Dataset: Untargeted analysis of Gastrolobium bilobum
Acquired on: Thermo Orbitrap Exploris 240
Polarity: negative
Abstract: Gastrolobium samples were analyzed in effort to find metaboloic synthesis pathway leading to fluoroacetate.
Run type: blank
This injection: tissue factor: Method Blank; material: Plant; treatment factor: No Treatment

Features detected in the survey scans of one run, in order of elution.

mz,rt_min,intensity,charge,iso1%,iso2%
117.929,0.34,3.2e4,-,-,-
326.903,0.34,7.3e4,-,-,-
325.862,0.34,5.5e4,-,-,-
318.124,0.34,5.3e4,-,-,-
135.971,0.34,2.8e4,-,-,-
242.176,0.34,3.7e4,-,-,-
297.153,0.35,1.2e5,1,24,-
180.973,0.35,4.8e4,-,-,-
241.989,0.35,4.4e4,-,-,-
326.188,0.35,3.8e4,-,-,-
212.911,0.35,3.6e4,-,-,-
159.066,0.35,1.6e5,-,-,-
258.991,0.35,3.5e4,-,-,-
244.044,0.35,3.5e4,-,-,-
163.986,0.35,3.2e4,-,-,-
327.161,0.35,3.8e4,-,-,-
177.092,0.35,3.0e4,-,-,-
175.942,0.35,2.7e4,-,-,-
171.012,0.35,7.7e4,-,-,-
315.833,0.35,6.6e4,-,-,-
97.066,0.35,4.7e4,-,-,-
342.877,0.35,4.6e4,-,-,-
297.869,0.35,3.5e4,-,-,-
132.992,0.35,2.9e4,-,-,-
160.038,0.35,2.7e4,-,-,-
224.804,0.36,2.8e4,-,-,-
197.963,0.36,1.9e5,-,-,-
124.984,0.36,1.7e5,-,-,-
161.046,0.36,3.7e4,-,-,-
353.849,0.36,3.0e4,-,-,-
173.829,0.36,4.9e4,-,-,-
291.200,0.37,3.9e4,-,-,-
291.880,0.37,3.0e4,-,-,-
180.900,0.37,1.5e5,-,-,-
183.848,0.37,2.9e4,-,-,-
191.855,0.37,2.0e5,-,-,-
84.951,0.37,3.3e4,-,-,-
143.952,0.37,3.0e4,-,-,-
140.986,0.37,3.6e4,-,-,-
130.937,0.37,3.4e4,-,-,-
136.863,0.38,9.9e4,-,-,-
82.954,0.38,7.6e4,-,-,-
167.932,0.38,6.9e4,-,-,-
148.919,0.38,2.9e4,-,-,-
227.062,0.38,2.8e4,-,-,-
225.897,0.38,2.7e4,-,-,-
455.138,0.38,5.8e4,-,-,-
190.859,0.38,5.0e4,-,-,-
359.867,0.38,2.9e4,-,-,-
237.077,0.38,2.7e4,-,-,-
187.061,0.38,3.1e4,-,-,-
388.842,0.38,3.0e4,-,-,-
412.192,0.38,2.9e4,-,-,-
71.014,0.38,1.3e5,-,-,-
157.872,0.38,4.1e4,-,-,-
147.927,0.38,2.9e4,-,-,-
323.132,0.39,3.6e4,-,-,-
277.184,0.39,3.5e4,-,-,-
188.888,0.39,3.3e4,-,-,-
306.142,0.39,3.3e4,-,-,-
141.868,0.39,7.1e4,-,-,-
145.051,0.39,3.8e4,-,-,-
129.019,0.39,3.7e4,-,-,-
236.830,0.39,3.4e4,-,-,-
112.015,0.39,2.8e4,-,-,-
158.847,0.40,3.9e4,-,-,-
267.070,0.40,3.1e4,-,-,-
316.875,0.40,2.8e4,-,-,-
170.871,0.40,8.4e4,-,-,-
249.153,0.40,9.8e4,-,-,-
321.904,0.40,3.5e4,-,-,-
117.019,0.40,3.0e4,-,-,-
121.944,0.40,2.9e4,-,-,-
185.866,0.41,1.2e5,-,-,-
145.942,0.41,2.7e4,-,-,-
291.880,0.41,3.3e4,-,-,-
175.981,0.42,9.9e4,-,-,-
143.865,0.42,4.6e4,-,-,-
199.007,0.42,3.5e4,-,-,-
234.034,0.42,3.6e4,-,-,-
356.172,0.42,2.9e4,-,-,-
120.032,0.42,1.6e5,-,-,-
148.970,0.42,4.7e4,-,-,-
146.969,0.42,4.3e4,-,-,-
403.832,0.42,4.2e4,-,-,-
121.039,0.42,3.9e4,-,-,-
307.856,0.42,3.4e4,-,-,-
225.978,0.42,4.2e4,-,-,-
209.919,0.43,3.8e4,-,-,-
168.887,0.43,1.0e5,-,-,-
201.906,0.43,5.5e4,-,-,-
135.042,0.43,4.1e4,-,-,-
253.827,0.43,4.1e4,-,-,-
185.911,0.43,4.1e4,-,-,-
316.921,0.43,4.0e4,-,-,-
249.892,0.43,3.8e4,-,-,-
225.870,0.43,3.6e4,-,-,-
204.932,0.43,3.2e4,-,-,-
265.912,0.43,8.4e4,-,-,-
284.838,0.43,5.1e4,-,-,-
